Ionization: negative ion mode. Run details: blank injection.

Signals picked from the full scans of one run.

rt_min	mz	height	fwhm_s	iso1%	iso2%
23.07	179.020	3.6e7	14	-	-
23.07	348.037	2.0e7	10	17	2
23.07	160.009	1.7e7	10	16	-
23.07	161.993	2.9e6	10	-	-
23.07	173.514	2.6e6	10	14	-
23.07	266.021	1.6e6	10	21	-
23.07	174.505	1.4e6	10	-	-
23.07	376.032	1.0e6	10	21	-
23.07	228.015	6.8e5	10	-	-
23.07	247.036	6.2e5	12	-	-
23.07	198.041	4.2e5	14	-	-
23.07	108.019	4.0e5	14	-	-
23.07	191.018	3.4e5	20	-	-
23.07	337.021	2.9e5	14	-	-
23.07	293.032	2.4e5	10	-	-
23.07	317.053	2.1e5	14	-	-
23.07	133.064	2.1e5	20	-	-
23.10	321.026	8.6e6	10	15	-
23.10	160.025	1.6e6	16	-	-
23.10	205.158	9.8e5	10	-	-
23.10	323.042	8.8e5	20	-	-
23.10	156.030	4.8e5	14	-	-
23.10	263.031	4.7e5	14	-	-
23.10	254.031	3.8e5	38	-	-
23.10	266.042	3.1e5	12	-	-
23.10	316.042	2.1e5	8	-	-
23.10	90.008	1.7e5	16	-	-
23.13	223.036	7.6e7	12	9	-
23.13	209.021	3.0e6	18	12	-
23.13	309.027	2.0e6	10	16	-
23.13	325.021	1.4e6	12	19	-
23.13	224.033	1.3e6	12	-	-
23.13	222.052	1.3e6	18	11	-
23.13	226.036	7.8e5	18	-	-
23.13	279.026	5.0e5	14	-	-
23.13	171.517	4.5e5	8	-	-
23.13	280.997	4.3e5	12	-	-
23.13	282.016	4.1e5	8	-	-
23.13	103.013	3.0e5	44	-	-
23.13	327.037	2.8e5	26	-	-
23.13	313.021	2.7e5	14	-	-
23.17	324.037	1.4e6	10	-	-
23.17	256.037	1.1e6	8	-	-
23.17	168.004	9.5e5	48	-	-
23.17	109.940	6.4e5	14	-	-
23.17	243.015	5.7e5	16	-	-
23.17	269.042	3.8e5	12	-	-
23.17	124.993	3.5e5	10	-	-
23.17	312.026	2.8e5	14	-	-
23.17	212.074	2.3e5	109	-	-
23.17	167.020	2.1e5	24	-	-
23.17	295.021	2.0e5	77	-	-
23.17	282.995	1.7e5	8	-	-
23.20	300.026	4.1e6	20	18	-
23.20	184.025	3.4e6	20	12	-
23.20	329.287	2.4e6	26	22	-
23.20	394.042	1.2e6	18	22	-
23.20	162.006	9.7e5	12	-	-
23.20	161.509	7.7e5	12	-	-
23.20	297.027	7.2e5	12	-	-
23.20	324.026	6.4e5	10	-	-
23.20	148.009	6.2e5	14	-	-
23.20	177.012	3.5e5	14	-	-
23.20	125.003	3.1e5	10	-	-
23.20	355.032	2.9e5	18	-	-
23.20	281.032	2.1e5	10	-	-
23.20	319.021	1.9e5	40	-	-
23.20	235.169	1.9e5	24	-	-
23.20	245.956	1.9e5	36	-	-
23.20	180.003	1.8e5	10	-	-
23.23	182.520	1.7e6	16	18	-
23.23	273.016	6.3e5	18	-	-
23.23	165.039	3.1e5	157	-	-
23.23	333.027	3.1e5	22	-	-
23.23	175.014	2.7e5	28	-	-
23.23	155.508	2.3e5	18	-	-
23.23	135.512	2.1e5	22	-	-
23.23	204.023	2.0e5	30	-	-
23.27	366.048	6.3e7	12	16	1
23.27	296.031	3.8e5	14	-	-
23.27	193.025	3.3e5	16	-	-
23.27	285.027	3.0e5	18	-	-
23.27	205.007	2.3e5	52	-	-
23.27	196.517	2.0e5	30	-	-
23.27	245.021	1.9e5	44	-	-
23.27	328.069	1.9e5	18	-	-
23.27	250.144	1.7e5	40	-	-
23.30	164.009	2.1e7	16	-	-
23.30	248.972	6.0e6	18	2	-
23.30	339.037	1.2e6	24	-	-
23.30	149.509	4.4e5	18	-	-
23.30	211.518	4.0e5	10	-	-
23.30	169.516	3.3e5	8	-	-
23.30	147.511	2.8e5	18	-	-
23.30	303.037	2.4e5	12	-	-
23.30	284.041	2.2e5	45	-	-
23.30	227.031	1.7e5	55	-	-
23.33	150.000	4.2e6	12	10	-
23.33	301.010	2.5e6	12	17	-
23.33	367.032	2.0e6	36	16	-
